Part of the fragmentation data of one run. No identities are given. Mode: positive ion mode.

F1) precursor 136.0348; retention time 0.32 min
71.952 (4), 76.928 (5), 76.933 (21), 84.960 (67), 90.947 (3), 91.054 (4), 94.899 (6), 94.943 (15), 97.007 (18), 99.003 (9), 102.970 (18), 113.019 (34), 117.959 (22), 120.981 (6), 122.019 (100), 136.035 (24)

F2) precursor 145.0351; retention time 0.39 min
72.937 (8), 84.960 (33), 90.948 (3), 97.007 (11), 102.970 (6), 113.964 (10), 121.966 (5), 122.019 (100), 130.982 (8), 131.974 (5)

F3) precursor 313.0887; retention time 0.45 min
51.949 (5), 53.978 (6), 81.964 (6), 92.031 (7), 192.910 (12), 210.922 (7), 248.901 (9), 313.089 (100)

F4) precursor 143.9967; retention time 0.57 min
78.997 (4), 84.960 (100), 97.007 (20), 102.013 (4), 102.970 (24), 120.023 (60), 120.981 (11), 121.966 (3), 122.019 (54)

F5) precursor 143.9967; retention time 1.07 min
78.997 (5), 84.960 (100), 97.007 (19), 102.013 (4), 102.970 (27), 120.023 (55), 120.981 (12), 122.019 (53)

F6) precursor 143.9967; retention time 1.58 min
78.997 (4), 84.960 (100), 97.007 (24), 102.013 (4), 102.970 (26), 120.023 (63), 120.981 (12), 122.019 (55)

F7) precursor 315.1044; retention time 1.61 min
59.001 (6), 159.066 (8), 176.202 (6), 187.120 (8), 216.123 (14), 244.262 (8), 315.104 (100)

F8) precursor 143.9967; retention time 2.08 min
78.997 (4), 84.960 (100), 97.007 (32), 102.013 (4), 102.970 (27), 120.023 (73), 120.981 (11), 122.019 (70)

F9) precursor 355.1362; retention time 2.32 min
56.087 (5), 78.020 (6), 100.130 (6), 130.837 (6), 190.121 (51), 208.133 (9), 251.223 (7), 355.136 (100)

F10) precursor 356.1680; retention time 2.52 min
81.909 (3), 90.977 (3), 181.007 (3), 191.192 (3), 209.981 (3), 356.170 (100)

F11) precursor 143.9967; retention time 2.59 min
56.965 (4), 60.958 (8), 78.997 (7), 84.960 (97), 88.023 (4), 97.007 (40), 102.013 (6), 102.970 (28), 120.023 (93), 120.980 (11), 121.966 (6), 122.019 (100)

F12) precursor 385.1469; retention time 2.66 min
123.056 (5), 220.133 (20), 230.803 (5), 385.147 (100)

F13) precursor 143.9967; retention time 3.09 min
56.965 (5), 60.958 (8), 78.997 (7), 79.018 (10), 84.960 (93), 88.023 (6), 97.007 (33), 102.970 (20), 120.023 (85), 120.981 (9), 121.966 (8), 122.019 (100)

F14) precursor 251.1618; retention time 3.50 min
50.920 (5), 84.960 (8), 85.094 (8), 86.093 (7), 182.820 (7), 190.148 (7), 229.075 (10), 251.161 (100)

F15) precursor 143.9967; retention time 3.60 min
56.965 (5), 60.958 (11), 79.018 (11), 84.960 (73), 88.023 (7), 97.007 (27), 102.970 (20), 120.023 (59), 120.981 (7), 121.966 (9), 122.019 (100)

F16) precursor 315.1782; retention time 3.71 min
69.034 (11), 109.892 (7), 129.148 (7), 228.271 (8), 315.177 (100)

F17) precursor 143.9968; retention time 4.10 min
56.965 (5), 60.958 (11), 79.018 (30), 84.960 (68), 88.023 (21), 97.008 (25), 102.970 (14), 120.023 (53), 121.966 (9), 122.019 (100)

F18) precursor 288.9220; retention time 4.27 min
84.959 (7), 90.977 (100), 91.073 (6), 144.931 (7), 220.934 (14), 242.908 (14)

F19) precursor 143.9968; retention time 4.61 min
56.965 (7), 60.958 (13), 62.930 (16), 79.018 (51), 84.960 (78), 88.023 (40), 97.008 (22), 102.970 (17), 103.955 (14), 120.024 (46), 120.965 (3), 120.981 (4), 121.966 (93), 122.019 (100)

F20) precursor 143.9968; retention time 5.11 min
56.965 (12), 60.958 (11), 62.929 (14), 79.018 (52), 84.960 (60), 88.023 (42), 97.007 (19), 102.970 (12), 103.955 (7), 120.023 (31), 120.965 (7), 120.981 (3), 121.966 (100), 122.019 (88)

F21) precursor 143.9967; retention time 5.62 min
56.965 (10), 60.958 (11), 62.929 (18), 70.013 (3), 79.018 (64), 84.960 (40), 88.023 (42), 97.008 (9), 102.970 (14), 103.955 (10), 120.023 (18), 120.965 (7), 120.981 (3), 121.966 (100), 122.019 (52)

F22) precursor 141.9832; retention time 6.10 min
56.965 (4), 58.961 (5), 59.931 (13), 60.958 (17), 70.013 (5), 72.937 (10), 75.100 (3), 79.018 (35), 88.023 (39), 90.948 (4), 100.956 (4), 113.963 (9), 118.967 (100), 120.023 (11), 131.974 (5), 141.983 (4)

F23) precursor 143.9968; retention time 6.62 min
56.965 (8), 60.958 (4), 62.929 (18), 79.018 (51), 84.960 (26), 88.023 (43), 103.956 (4), 121.966 (100), 122.019 (17)

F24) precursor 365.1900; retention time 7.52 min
134.826 (5), 165.038 (5), 279.104 (7), 281.119 (22), 297.112 (6), 299.130 (27), 301.145 (100), 319.156 (78)

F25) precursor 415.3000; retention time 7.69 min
66.885 (4), 119.085 (18), 120.153 (4), 121.137 (5), 164.982 (5), 166.977 (5), 174.011 (5), 376.318 (100), 377.322 (53), 378.326 (11), 398.882 (5)

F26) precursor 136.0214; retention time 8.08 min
53.998 (3), 70.942 (2), 95.060 (4), 109.076 (25), 136.021 (100)

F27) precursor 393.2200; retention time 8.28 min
66.039 (4), 71.982 (4), 72.938 (6), 295.338 (6), 307.135 (24), 309.149 (25), 311.164 (18), 322.970 (6), 325.145 (5), 327.163 (12), 329.177 (100), 346.043 (5), 347.187 (47), 380.402 (5)

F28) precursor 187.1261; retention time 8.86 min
83.085 (12), 88.022 (100), 122.964 (61), 145.980 (8), 187.125 (52)

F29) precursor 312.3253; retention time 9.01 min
73.029 (13), 89.025 (6), 93.960 (6), 130.984 (7), 276.113 (6), 295.987 (6), 312.327 (100)

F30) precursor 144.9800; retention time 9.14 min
62.929 (21), 103.955 (10), 120.965 (4), 121.966 (100), 144.982 (4)

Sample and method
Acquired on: Q Exactive
Sample: run type: blank; method: C18 positive mode Q Exactive
Project: ONR Primary - Human-Plasma
Accession: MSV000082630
